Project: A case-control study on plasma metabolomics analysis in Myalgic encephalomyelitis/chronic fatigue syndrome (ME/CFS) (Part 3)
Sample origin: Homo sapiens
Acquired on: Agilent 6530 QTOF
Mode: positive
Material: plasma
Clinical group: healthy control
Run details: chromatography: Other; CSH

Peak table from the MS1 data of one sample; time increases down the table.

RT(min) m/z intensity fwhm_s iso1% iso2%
6.93 577.518 4.4e3 6 - -
6.94 697.653 9.1e3 5 - -
6.94 683.633 5.6e3 6 37 -
6.95 138.123 2.9e3 6 - -
6.96 230.139 3.9e3 38 - -
6.96 551.928 3.2e3 33 - -
6.96 214.089 2.5e3 7 - -
6.96 592.950 2.4e3 17 - -
6.96 596.596 7.8e3 6 48 -
6.96 242.124 3.5e3 8 - -
6.97 238.204 2.8e3 4 - -
6.98 810.674 5.3e3 7 65 -
6.98 300.144 5.1e3 6 - -
6.98 302.149 2.7e3 10 - -
6.98 256.818 2.6e3 7 - -
6.99 665.582 1.1e4 6 52 20
6.99 643.526 7.9e3 6 44 -
6.99 694.633 6.4e3 6 53 -
6.99 680.615 6.2e3 7 - -
6.99 254.243 3.6e3 4 - -
6.99 250.987 2.7e3 9 - -
6.99 151.098 2.4e3 11 - -
7.00 236.167 6.6e3 115 - -
7.00 810.682 5.3e3 5 64 40
7.00 578.657 3.0e3 5 46 -
7.01 195.123 5.1e3 28 - -
7.01 752.564 3.3e3 21 - -
7.01 832.657 3.0e3 8 - -
7.01 242.223 4.8e3 22 - -
7.01 603.537 3.2e3 5 - -
7.02 122.062 1.1e4 2 - -
7.02 594.579 5.3e3 6 43 -
7.02 199.173 3.7e3 25 - -
7.02 806.648 3.2e3 6 55 -
7.02 198.861 2.3e3 13 - -
7.03 789.681 9.0e3 6 57 26
7.03 784.665 8.2e3 7 54 -
7.03 206.093 3.0e3 6 - -
7.03 352.107 2.7e3 5 - -
7.03 548.927 2.7e3 18 - -
7.03 842.663 2.6e3 7 - -
7.04 267.254 5.9e3 12 - -
7.04 165.115 2.4e3 4 - -
7.05 576.569 2.4e3 5 - -
7.06 352.249 2.7e3 5 - -
7.06 153.138 4.2e3 16 - -
7.06 566.943 3.0e3 42 - -
7.08 178.119 3.6e3 9 - -
7.08 665.598 2.6e3 6 - -
7.09 646.612 5.7e3 6 52 -
7.09 166.097 3.2e3 7 - -
7.09 269.249 2.8e3 9 - -
7.10 928.549 6.0e3 8 - -
7.10 138.125 3.7e3 4 - -
7.11 413.263 3.9e3 2 - -
7.11 242.120 3.7e3 10 - -
7.12 823.663 7.9e3 7 62 25
7.12 136.072 3.0e3 9 - -
7.12 733.723 2.5e3 4 - -
7.13 926.548 7.2e3 7 59 -
7.13 620.596 6.2e3 6 38 -
7.13 865.653 6.2e3 9 - -
7.13 929.551 3.4e3 5 - -
7.13 907.640 3.4e3 8 - -
7.13 881.624 3.1e3 8 57 52
7.13 151.095 3.1e3 8 - -
7.13 281.164 2.6e3 13 - -
7.13 390.284 2.5e3 10 - -
7.13 939.585 2.3e3 3 - -
7.13 602.582 2.3e3 5 - -
7.14 199.174 2.9e3 8 - -
7.14 606.974 2.5e3 62 - -
7.14 134.097 2.3e3 4 - -
7.15 238.210 2.8e3 7 - -
7.16 866.659 3.4e3 6 - -
7.16 533.905 2.3e3 11 - -
7.16 228.106 3.9e3 11 - -
7.16 302.144 3.8e3 8 - -
7.16 876.684 2.9e3 7 - -
7.16 219.207 2.6e3 6 - -
7.17 228.102 3.8e3 5 - -
7.17 778.618 2.7e3 5 - -
7.17 166.106 2.6e3 6 - -
7.18 269.250 3.2e3 4 - -
7.18 196.863 2.6e3 8 - -
7.18 1222.333 2.3e3 4 58 -
7.19 300.287 5.0e3 58 - -
7.19 200.073 3.4e3 4 - -
7.19 413.268 3.2e3 3 - -
7.19 877.682 2.4e3 8 - -
7.20 300.148 5.5e3 11 - -
7.20 728.503 2.4e3 16 - -
7.22 153.136 5.3e3 24 - -
7.22 138.126 4.9e3 33 - -
7.22 464.375 3.5e3 33 - -
7.23 197.176 7.8e3 104 - -
7.23 338.092 6.6e3 20 - -
7.25 680.702 1.1e4 6 62 21
7.26 300.144 4.6e3 9 - -
7.26 250.986 3.3e3 3 - -
7.26 548.931 2.5e3 7 - -
7.27 593.596 7.3e3 6 50 -
7.27 694.716 6.1e3 7 55 -
7.28 267.254 6.5e3 16 - -
7.28 924.015 3.1e3 49 - -
7.29 238.211 3.0e3 3 - -
7.30 878.698 8.5e3 7 71 24
7.30 778.596 3.0e3 10 - -
7.30 390.285 2.9e3 5 - -
7.31 300.146 5.9e3 12 - -
7.31 532.897 3.5e3 6 - -
7.31 413.264 3.1e3 9 - -
7.31 853.688 2.6e3 8 - -
7.31 435.320 6.0e3 148 - -
7.31 214.087 2.7e3 5 - -
7.32 283.263 3.3e3 4 - -
7.33 852.684 4.7e3 7 - -
7.33 250.988 3.6e3 7 - -
7.34 300.287 5.8e3 36 - -
7.34 820.669 2.9e3 6 - -
7.34 799.682 2.8e3 6 42 -
7.34 548.925 2.7e3 9 - -
7.34 802.678 2.4e3 6 - -
7.35 242.224 5.2e3 10 - -
7.35 792.606 2.6e3 11 - -
7.36 200.074 3.8e3 5 - -
7.36 252.223 3.1e3 5 - -
7.36 165.116 2.4e3 3 - -
7.36 798.679 4.5e3 6 - -
7.37 608.593 4.1e3 5 - -
7.38 167.146 3.0e3 8 - -
7.38 924.025 2.5e3 5 - -
7.38 752.574 2.4e3 8 - -
7.38 411.185 2.3e3 4 - -
7.39 413.270 2.8e3 2 - -
7.39 239.149 2.8e3 12 - -
7.40 196.864 2.5e3 13 - -
7.40 242.121 3.6e3 18 - -
7.40 778.608 2.7e3 8 - -
7.40 165.111 2.6e3 4 - -
7.40 393.283 2.4e3 5 - -
7.41 943.564 4.0e3 8 - -
7.41 265.143 2.4e3 2 - -
7.42 535.913 4.5e3 13 - -
7.42 922.663 3.7e3 4 - -
7.42 854.696 3.1e3 10 57 -
7.42 199.176 2.8e3 3 - -
7.43 205.189 4.3e3 28 - -
7.43 897.649 2.7e3 6 - -
7.43 592.944 2.4e3 6 - -
7.44 895.638 5.0e3 7 64 53
7.44 254.243 3.6e3 11 - -
7.44 352.249 3.1e3 13 - -
7.45 1000.518 2.6e3 8 70 -
7.45 832.241 5.1e3 5 82 86
7.45 841.715 3.4e3 12 - -
7.45 953.594 2.7e3 7 82 81
7.46 940.564 1.0e4 8 58 81
7.46 879.673 8.4e3 8 - -
7.46 944.564 2.6e3 6 - -
7.46 548.925 2.5e3 14 - -
7.47 921.658 5.5e3 7 53 -
7.47 895.644 4.8e3 7 67 -
7.47 634.612 4.5e3 7 - -
7.47 238.211 3.7e3 12 - -
7.47 381.285 2.9e3 9 - -
7.48 998.514 2.7e3 9 - -
7.48 828.684 2.4e3 9 - -
7.49 206.092 3.2e3 8 - -
7.49 748.039 2.8e3 24 - -
7.49 819.701 2.5e3 5 - -
7.50 880.678 4.8e3 8 - -
7.50 242.226 4.5e3 3 - -
7.50 205.190 4.1e3 12 - -
7.50 258.100 2.9e3 4 - -
7.50 480.397 2.9e3 6 - -
7.50 766.638 2.9e3 7 - -
7.50 435.324 3.6e3 4 - -
7.50 269.250 3.1e3 20 - -
7.50 283.259 2.9e3 7 - -
7.50 670.633 2.5e3 6 - -
7.51 252.228 3.3e3 15 - -
7.51 136.065 2.7e3 6 - -
7.51 535.430 2.5e3 6 - -
7.52 228.106 4.0e3 14 - -
7.52 368.425 2.4e3 4 - -
7.53 699.668 3.8e3 5 - -
7.54 579.532 5.2e3 5 45 -
7.54 302.144 3.2e3 21 - -
7.54 664.455 2.5e3 8 - -
7.55 122.062 1.1e4 4 - -
7.55 614.571 7.4e3 5 48 17
7.55 684.649 6.8e3 5 53 -
7.55 520.886 2.9e3 17 - -
7.55 698.663 7.7e3 6 - -
7.55 641.586 4.3e3 8 - -
7.55 752.563 3.7e3 4 - -
7.55 566.945 3.6e3 49 - -
7.55 480.390 3.0e3 8 - -
7.56 195.122 5.4e3 85 - -
